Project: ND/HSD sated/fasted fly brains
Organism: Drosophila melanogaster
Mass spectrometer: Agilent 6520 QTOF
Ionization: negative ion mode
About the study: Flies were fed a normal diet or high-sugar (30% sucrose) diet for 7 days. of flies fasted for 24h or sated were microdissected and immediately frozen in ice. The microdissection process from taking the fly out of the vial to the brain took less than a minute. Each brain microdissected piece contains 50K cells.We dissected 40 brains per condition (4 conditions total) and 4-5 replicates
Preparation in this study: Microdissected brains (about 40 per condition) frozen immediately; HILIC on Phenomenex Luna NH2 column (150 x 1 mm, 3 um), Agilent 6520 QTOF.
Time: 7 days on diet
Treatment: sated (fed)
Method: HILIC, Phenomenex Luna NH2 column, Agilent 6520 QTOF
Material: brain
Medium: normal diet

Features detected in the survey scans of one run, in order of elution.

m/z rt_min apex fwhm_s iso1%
212.912 21.14 9.2e2 37 -
500.832 21.14 8.5e2 8 -
579.811 21.14 8.3e2 26 -
594.776 21.14 8.2e2 21 -
457.829 21.14 7.8e2 19 -
350.856 21.14 6.7e2 13 -
397.865 21.15 2.1e3 36 -
442.867 21.15 6.8e2 40 -
380.903 21.17 7.8e2 25 -
353.857 21.22 7.9e2 53 -
601.325 21.24 9.1e2 11 -
214.919 21.27 1.1e3 6 -
133.016 21.27 7.3e2 16 -
364.890 21.29 9.3e2 29 -
457.834 21.29 7.0e2 30 -
430.841 21.30 9.3e2 5 -
312.899 21.32 2.2e3 8 -
194.938 21.32 2.0e3 8 -
150.942 21.32 7.7e2 11 -
517.854 21.34 7.9e2 41 -
358.877 21.34 6.7e2 9 -
288.911 21.35 1.3e3 19 -
311.901 21.35 1.1e3 8 -
305.045 21.35 1.0e3 11 -
330.898 21.35 8.5e2 8 -
270.883 21.37 1.7e3 18 -
354.855 21.39 7.8e2 31 -
294.890 21.40 1.7e3 9 -
552.821 21.40 9.1e2 16 -
165.136 21.42 1.1e3 83 -
121.131 21.42 1.1e3 29 -
259.919 21.42 1.0e3 8 -
214.918 21.44 1.1e3 9 -
318.890 21.44 9.4e2 26 -
138.941 21.44 8.6e2 12 -
208.935 21.45 2.0e3 10 -
171.138 21.45 7.4e2 63 -
439.873 21.47 8.5e2 12 -
314.890 21.49 6.8e2 7 -
398.862 21.50 1.8e3 70 -
274.883 21.50 1.7e3 43 -
170.048 21.50 1.6e3 12 -
160.044 21.50 1.3e3 9 -
206.032 21.50 8.8e2 9 -
230.013 21.50 8.8e2 6 -
249.023 21.54 1.4e3 13 -
114.927 21.54 8.8e2 25 -
374.853 21.55 7.1e2 22 -
192.904 21.57 2.0e3 47 -
173.077 21.57 1.0e3 46 -
254.956 21.57 7.4e2 20 -
198.043 21.59 6.7e2 5 -
417.096 21.60 1.9e3 7 -
152.045 21.60 1.2e3 13 -
272.877 21.60 9.3e2 9 -
176.930 21.60 9.1e2 10 -
302.012 21.60 8.5e2 8 -
380.902 21.60 8.1e2 10 -
198.954 21.60 8.1e2 14 -
338.896 21.62 2.2e3 58 -
534.945 21.62 1.3e3 27 44
234.994 21.62 1.1e3 11 -
71.033 21.62 6.9e2 11 -
192.023 21.64 1.7e3 10 -
371.975 21.64 1.5e3 18 -
199.043 21.64 1.3e3 12 -
508.946 21.64 1.2e3 11 -
458.967 21.64 1.1e3 12 -
129.020 21.64 8.9e2 14 -
358.880 21.64 7.9e2 18 -
330.897 21.64 7.8e2 9 -
199.046 21.65 1.6e3 11 -
111.009 21.65 1.5e3 14 -
89.044 21.65 1.1e3 14 -
431.111 21.65 7.9e2 9 -
293.995 21.65 7.7e2 13 -
416.100 21.65 7.7e2 14 -
1030.003 21.65 6.9e2 14 -
413.822 21.65 6.7e2 8 -
417.097 21.67 2.2e3 14 -
450.949 21.67 1.5e3 14 -
179.031 21.67 1.5e3 13 -
176.981 21.67 8.4e2 28 -
293.999 21.67 6.9e2 11 -
90.021 21.69 1.0e3 15 -
534.941 21.70 1.3e3 13 -
455.972 21.72 1.3e3 16 -
354.851 21.74 7.8e2 17 -
374.859 21.74 6.7e2 30 -
520.841 21.75 7.6e2 6 -
260.920 21.77 9.8e2 57 -
457.968 21.77 9.6e2 19 -
293.892 21.79 1.7e3 27 -
490.803 21.79 9.5e2 26 -
176.046 21.79 9.4e2 46 -
176.981 21.79 8.3e2 15 -
152.931 21.79 7.8e2 13 -
174.058 21.79 7.5e2 7 -
318.889 21.80 9.9e2 20 -
150.936 21.80 9.0e2 17 -
